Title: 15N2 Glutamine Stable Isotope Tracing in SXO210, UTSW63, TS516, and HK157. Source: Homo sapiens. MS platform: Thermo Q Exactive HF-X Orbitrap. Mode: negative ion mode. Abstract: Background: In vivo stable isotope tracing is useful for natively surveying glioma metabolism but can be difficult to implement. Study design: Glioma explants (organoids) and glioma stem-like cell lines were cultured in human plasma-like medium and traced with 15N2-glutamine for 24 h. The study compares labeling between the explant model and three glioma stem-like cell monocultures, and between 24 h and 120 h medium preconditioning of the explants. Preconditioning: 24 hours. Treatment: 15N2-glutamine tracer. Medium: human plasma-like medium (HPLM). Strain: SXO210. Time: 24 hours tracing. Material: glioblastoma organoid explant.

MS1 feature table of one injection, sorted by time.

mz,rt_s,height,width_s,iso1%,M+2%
154.014,176,9.2e4,40,-,-
275.150,176,6.0e4,11,-,-
311.175,176,5.8e4,16,-,-
233.154,176,5.5e4,15,-,-
168.050,177,4.3e5,86,-,-
250.036,177,1.1e5,84,-,-
337.236,177,9.7e4,47,-,-
159.894,177,9.0e4,10,-,-
776.559,177,7.1e4,9,-,-
139.015,177,6.1e4,9,-,-
157.989,178,3.1e5,76,-,-
152.986,178,2.5e5,19,-,-
100.004,178,1.4e5,79,-,-
87.047,178,1.1e5,54,-,-
179.014,178,6.6e4,14,-,-
165.022,179,3.8e5,7,-,-
373.045,179,3.8e5,155,-,-
79.957,179,2.4e5,7,-,-
213.964,179,1.7e5,11,-,-
377.142,179,1.5e5,40,-,-
227.129,179,1.4e5,16,-,-
178.054,179,1.4e5,85,-,-
116.959,179,1.3e5,167,-,-
279.163,179,1.2e5,54,-,-
197.082,179,9.3e4,27,-,-
142.996,179,9.1e4,48,-,-
341.206,179,8.8e4,28,-,-
228.932,179,8.6e4,18,-,-
141.056,179,8.6e4,17,-,-
163.003,179,8.5e4,29,-,-
194.988,179,7.6e4,11,-,-
213.149,179,6.7e4,11,-,-
165.031,179,6.7e4,9,-,-
161.894,179,6.2e4,10,-,-
227.004,179,5.7e4,19,-,-
85.004,181,5.9e5,272,-,-
78.967,181,3.3e5,93,-,-
293.175,181,2.8e5,56,-,-
225.247,181,2.5e5,8,-,-
137.035,181,1.4e5,33,-,-
310.174,181,1.2e5,14,-,-
162.960,181,1.1e5,39,-,-
744.555,181,9.3e4,14,-,-
313.175,181,9.2e4,34,-,-
166.095,181,7.7e4,7,-,-
225.077,181,7.4e4,18,-,-
244.985,181,6.7e4,19,-,-
283.353,181,6.0e4,17,-,-
163.023,181,5.5e4,9,-,-
192.088,182,1.9e5,29,-,-
168.999,182,1.8e5,71,-,-
300.026,182,1.5e5,44,-,-
255.239,182,8.9e4,9,-,-
126.031,182,8.5e4,32,-,-
417.210,182,8.0e4,17,-,-
87.010,182,7.9e4,9,-,-
792.596,182,7.8e4,13,-,-
401.200,182,7.0e4,17,-,-
288.058,183,2.3e5,63,-,-
140.986,183,1.7e5,30,-,-
255.157,183,9.1e4,70,-,-
283.175,183,7.3e4,14,-,-
103.040,183,7.2e4,15,-,-
76.957,184,1.6e5,53,-,-
194.937,184,1.6e5,73,-,-
84.009,184,1.2e5,17,-,-
156.944,184,1.0e5,16,-,-
291.160,184,9.1e4,31,-,-
310.902,184,9.0e4,46,-,-
97.978,184,7.4e4,16,-,-
391.285,184,6.9e4,14,-,-
206.047,185,2.6e5,86,-,-
132.066,185,2.5e5,21,-,-
166.051,185,2.1e5,20,-,-
104.072,185,1.8e5,28,-,-
138.937,185,1.3e5,81,-,-
441.224,185,7.8e4,32,-,-
226.007,185,6.7e4,9,-,-
181.009,185,6.4e4,14,-,-
158.989,185,6.3e4,5,-,-
352.104,185,6.2e4,11,-,-
267.143,186,1.4e5,44,-,-
102.056,186,1.4e5,23,-,-
145.983,186,1.0e5,13,-,-
152.939,186,1.0e5,74,-,-
365.267,186,8.4e4,14,-,-
202.975,186,7.8e4,32,-,-
156.998,187,4.0e5,104,-,-
164.980,187,2.6e5,18,-,-
154.966,187,1.5e5,47,-,-
166.014,187,1.3e5,47,-,-
303.233,187,1.2e5,26,-,-
135.029,187,1.1e5,18,-,-
160.911,187,1.0e5,47,-,-
767.543,187,9.4e4,34,-,-
105.019,187,9.2e4,17,-,-
168.913,187,6.5e4,22,-,-
80.974,187,5.9e4,13,-,-
121.033,189,1.3e5,49,-,-
333.091,189,1.1e5,28,-,-
153.030,189,6.6e4,11,-,-
283.255,189,6.1e4,21,-,-
101.042,189,6.1e4,15,-,-
699.497,189,5.9e4,7,-,-
336.898,190,1.1e5,22,-,-
174.962,190,9.2e4,32,-,-
122.035,190,5.4e4,7,-,-
270.880,191,1.1e5,41,-,-
192.049,191,9.4e4,17,-,-
255.308,191,9.1e4,74,-,-
301.217,191,8.9e4,33,-,-
119.001,191,8.3e4,8,-,-
135.974,192,2.9e5,28,-,-
173.118,192,2.7e5,25,-,-
135.948,192,1.9e5,15,-,-
155.037,192,1.7e5,17,-,-
165.023,192,1.7e5,22,-,-
257.240,192,1.7e5,26,-,-
76.982,192,1.6e5,36,-,-
228.205,192,8.5e4,28,-,-
136.937,192,8.5e4,22,-,-
239.112,192,8.1e4,11,-,-
752.557,192,7.7e4,18,-,-
314.168,192,7.5e4,8,-,-
763.561,192,7.4e4,16,-,-
220.944,192,7.0e4,5,-,-
330.919,192,6.0e4,15,-,-
162.019,192,5.3e4,10,-,-
79.957,193,2.7e5,10,-,-
178.963,193,1.4e5,82,-,-
209.095,193,9.7e4,20,-,-
162.960,193,9.7e4,33,-,-
158.989,193,9.3e4,16,-,-
194.988,193,7.4e4,16,-,-
175.061,193,7.0e4,15,-,-
225.245,194,2.3e5,10,-,-
244.905,194,1.3e5,33,-,-
299.259,194,1.1e5,23,-,-
819.596,194,9.3e4,10,-,-
133.992,194,5.7e4,9,-,-
83.025,195,3.2e5,9,-,-
135.916,195,2.4e5,11,-,-
327.191,195,1.1e5,40,-,-
375.042,195,1.0e5,37,-,-
141.924,195,8.7e4,10,-,-
262.976,195,8.4e4,14,-,-
775.549,195,6.8e4,17,-,-
254.103,195,5.5e4,8,-,-
164.980,197,2.5e5,15,-,-
220.887,197,2.3e5,76,-,-
157.006,197,1.7e5,68,-,-
150.989,197,1.5e5,79,-,-
254.961,197,1.4e5,77,-,-
342.134,197,1.1e5,46,-,-
299.149,197,1.1e5,60,-,-
778.575,197,1.0e5,45,-,-
292.891,197,1.0e5,25,-,-
317.139,197,6.2e4,14,-,-
204.904,197,6.0e4,10,-,-
232.924,198,3.8e5,64,-,-
192.957,198,2.4e5,61,-,-
167.071,198,1.7e5,36,-,-
139.978,198,1.3e5,29,-,-
328.155,198,1.3e5,28,-,-
147.066,198,1.1e5,29,-,-
137.910,198,1.0e5,31,-,-
167.054,198,9.5e4,9,-,-
191.108,198,8.4e4,21,-,-
156.001,199,6.5e5,77,-,-
120.035,199,6.0e5,61,-,-
238.108,199,4.9e5,47,-,-
269.248,199,2.4e5,66,-,-
213.186,199,1.5e5,57,-,-
260.879,199,1.4e5,64,-,-
277.144,199,1.2e5,32,-,-
132.954,199,1.1e5,11,-,-
309.153,199,1.0e5,28,-,-
240.969,199,1.0e5,38,-,-
163.003,199,1.0e5,18,-,-
341.179,199,8.1e4,29,-,-
158.970,199,7.7e4,32,-,-
119.037,199,7.1e4,30,-,-
226.181,199,6.5e4,7,-,-
237.099,199,6.5e4,7,-,-
172.061,199,6.0e4,13,-,-
266.151,200,3.3e5,66,-,-
210.914,200,2.6e5,68,-,-
165.015,200,1.9e5,33,-,-
269.212,200,1.2e5,22,-,-
305.248,200,8.6e4,8,-,-
112.004,200,8.4e4,44,-,-
433.333,200,7.8e4,9,-,-
221.155,200,6.4e4,13,-,-
308.187,201,1.8e5,42,-,-
270.935,201,1.1e5,30,-,-
353.215,201,1.0e5,33,-,-
167.026,201,7.8e4,21,-,-
156.998,202,4.9e5,18,-,-
221.082,202,3.3e5,44,-,-
313.164,202,2.8e5,60,-,-
125.061,202,1.7e5,29,-,-
248.057,202,1.5e5,79,-,-
239.140,202,1.2e5,38,-,-
174.962,202,1.2e5,13,-,-
80.917,202,1.0e5,15,-,-
185.028,202,1.0e5,18,-,-
283.255,202,9.1e4,7,-,-
282.207,203,5.5e5,32,23,-
196.065,203,4.9e5,69,-,-
79.957,203,2.6e5,18,-,-
129.092,203,2.4e5,47,-,-
172.929,203,2.1e5,20,-,-
268.192,203,1.6e5,21,-,-
151.903,203,1.5e5,20,-,-
183.012,203,1.3e5,45,-,-
310.174,203,1.1e5,33,-,-
185.112,203,9.5e4,10,-,-
196.025,203,8.2e4,26,-,-
173.000,203,5.8e4,14,-,-
155.947,205,1.5e5,23,-,-
272.097,205,1.3e5,82,-,-
127.897,205,1.1e5,42,-,-
214.939,205,1.0e5,40,-,-
326.197,205,1.0e5,17,-,-
134.865,205,1.0e5,37,-,-
158.127,205,8.5e4,47,-,-
231.087,205,7.5e4,10,-,-
217.014,206,1.2e5,34,-,-
301.023,206,1.0e5,45,-,-
127.001,206,9.9e4,79,-,-
254.875,206,9.0e4,22,-,-
154.014,206,7.8e4,7,-,-
124.004,206,6.8e4,15,-,-
133.992,206,6.7e4,5,-,-
93.009,206,6.6e4,11,-,-
136.991,207,4.2e5,77,-,-
180.033,207,3.1e5,15,-,-
255.237,207,2.3e5,42,-,-
142.020,207,1.6e5,63,-,-
149.944,207,1.4e5,46,-,-
227.165,207,1.2e5,50,-,-
134.047,207,1.1e5,46,-,-
105.019,207,1.1e5,24,-,-
87.010,207,1.0e5,18,-,-
196.065,208,4.4e5,5,-,-
284.096,208,2.9e5,23,-,-
109.041,208,1.6e5,8,-,-
151.903,208,1.5e5,16,-,-
145.087,208,1.5e5,25,-,-
379.252,208,1.2e5,53,-,-
309.170,209,4.1e5,61,-,-
188.951,209,3.6e5,13,-,-
149.905,209,3.1e5,37,-,-
105.000,209,2.9e5,143,-,-
443.171,209,2.3e5,19,-,-
207.012,209,1.8e5,31,-,-
519.149,209,1.4e5,16,-,-
197.082,209,1.1e5,21,-,-
256.086,209,1.1e5,30,-,-
211.097,209,1.0e5,36,-,-
174.955,210,3.5e5,77,-,-
125.900,210,3.4e5,28,-,-
147.946,210,3.3e5,36,-,-
156.005,210,3.0e5,64,-,-
262.095,210,2.3e5,13,-,-
173.949,210,1.9e5,28,-,-
206.960,210,1.6e5,37,-,-
208.958,210,9.6e4,7,-,-
135.029,210,9.3e4,17,-,-
170.082,210,9.2e4,48,-,-
310.902,210,7.2e4,7,-,-
156.998,212,3.8e5,11,-,-
158.871,212,2.9e5,32,-,-
225.077,212,1.8e5,17,-,-
160.868,212,1.6e5,11,-,-
269.103,212,1.5e5,29,-,-
199.134,212,1.3e5,26,-,-
464.314,212,1.2e5,21,-,-
182.988,212,9.0e4,77,-,-
71.014,212,8.5e4,10,-,-
96.971,212,7.9e4,8,-,-
497.167,213,4.9e5,10,26,-
240.160,213,4.7e5,14,-,-
190.948,213,2.9e5,13,-,-
225.244,213,2.0e5,17,-,-
351.221,213,1.8e5,48,-,-
480.309,213,1.5e5,9,-,-
158.911,213,9.3e4,40,-,-
137.991,213,8.6e4,11,-,-
199.007,214,3.6e5,23,-,-
124.991,214,3.2e5,17,-,-
135.975,214,2.7e5,9,-,-
154.087,214,2.7e5,17,-,-
201.077,214,1.7e5,17,-,-
171.012,214,1.5e5,14,-,-
94.986,214,1.5e5,28,-,-
335.223,214,1.3e5,17,-,-
264.158,214,1.2e5,7,-,-
259.118,214,1.2e5,22,-,-
201.113,214,1.1e5,36,-,-
323.168,214,1.0e5,64,-,-
248.152,214,1.0e5,10,-,-
386.182,214,1.0e5,17,-,-
78.919,214,7.5e4,10,-,-
237.124,215,6.7e5,29,16,-
391.285,215,5.2e5,11,24,-
173.957,215,5.0e5,74,-,-
189.040,215,2.8e5,29,-,-
462.257,215,2.6e5,6,40,-
445.296,215,2.5e5,6,-,-
194.940,215,2.4e5,72,-,-
184.002,215,2.2e5,13,-,-
134.007,215,1.9e5,11,-,-
112.017,215,1.8e5,13,-,-
483.151,215,1.4e5,11,-,-
245.103,215,1.4e5,30,-,-
199.061,215,1.3e5,21,-,-
113.061,215,1.2e5,35,-,-
162.019,215,1.2e5,16,-,-
231.087,215,1.1e5,13,-,-
211.134,215,1.0e5,38,-,-
247.072,216,6.8e5,9,26,-
131.071,216,3.7e5,24,-,-
170.997,216,3.6e5,145,-,-
138.987,216,3.4e5,85,-,-
242.070,216,3.1e5,9,31,-
232.979,216,2.9e5,18,-,-
204.981,216,2.4e5,11,-,-
165.055,216,2.1e5,11,-,-
135.948,216,1.9e5,17,-,-
459.166,216,1.9e5,14,-,-
619.289,216,1.7e5,11,-,-
254.080,216,1.6e5,5,-,-
102.056,216,1.5e5,16,-,-
135.045,216,1.4e5,18,-,-
152.072,216,1.3e5,28,-,-
116.962,216,1.2e5,28,-,-
203.056,216,1.2e5,11,-,-
183.102,216,1.1e5,15,-,-
336.898,216,1.1e5,10,-,-
254.103,216,9.7e4,14,-,-
597.304,216,9.5e4,7,-,-
121.005,216,9.2e4,32,-,-
141.056,216,8.8e4,23,-,-
138.970,216,6.1e4,15,-,-
375.042,216,6.0e4,10,-,-
110.025,217,3.3e5,19,-,-
228.160,217,3.1e5,11,-,-
225.246,217,2.6e5,8,-,-
227.092,217,2.4e5,18,-,-
169.087,217,2.0e5,13,-,-
224.093,217,1.5e5,14,-,-
161.045,217,1.3e5,25,-,-
193.050,217,1.3e5,17,-,-
226.145,217,1.1e5,13,-,-
320.135,217,1.0e5,6,-,-
187.134,217,8.9e4,10,-,-
180.103,217,7.5e4,20,-,-
119.001,217,7.1e4,10,-,-
194.988,217,7.1e4,16,-,-
273.076,217,7.0e4,12,-,-
140.071,217,6.0e4,13,-,-
171.066,218,7.1e5,17,10,-
285.126,218,4.2e5,17,24,-
165.015,218,2.5e5,22,-,-
189.113,218,2.1e5,11,-,-
179.035,218,2.0e5,9,-,-
227.056,218,1.8e5,8,-,-
240.064,218,1.7e5,9,-,-
213.077,218,1.5e5,17,-,-
104.017,218,1.4e5,14,-,-
260.129,218,1.3e5,14,-,-
267.087,218,1.3e5,7,-,-
127.040,218,1.3e5,16,-,-
149.024,218,1.2e5,23,-,-
226.108,218,1.2e5,38,-,-
814.559,218,1.1e5,13,-,-
473.145,218,1.0e5,15,-,-
491.156,218,9.8e4,9,-,-
99.045,218,9.6e4,43,-,-
181.087,218,7.6e4,9,-,-
172.998,218,7.1e4,6,-,-
150.002,218,6.2e4,14,-,-
185.082,220,5.9e5,26,-,-
143.071,220,5.2e5,64,-,-
173.045,220,3.5e5,15,-,-
790.551,220,2.7e5,14,-,-
215.092,220,2.1e5,14,-,-
325.093,220,1.7e5,9,-,-
321.220,220,1.6e5,10,-,-
80.965,220,1.5e5,14,-,-
301.121,220,1.4e5,8,-,-
322.163,220,1.2e5,5,-,-
316.213,220,1.1e5,6,-,-
787.533,220,1.0e5,16,-,-
162.893,220,9.9e4,9,-,-
184.061,220,9.8e4,21,-,-
183.066,220,9.4e4,16,-,-
191.108,220,9.1e4,9,-,-
365.164,220,8.8e4,7,-,-
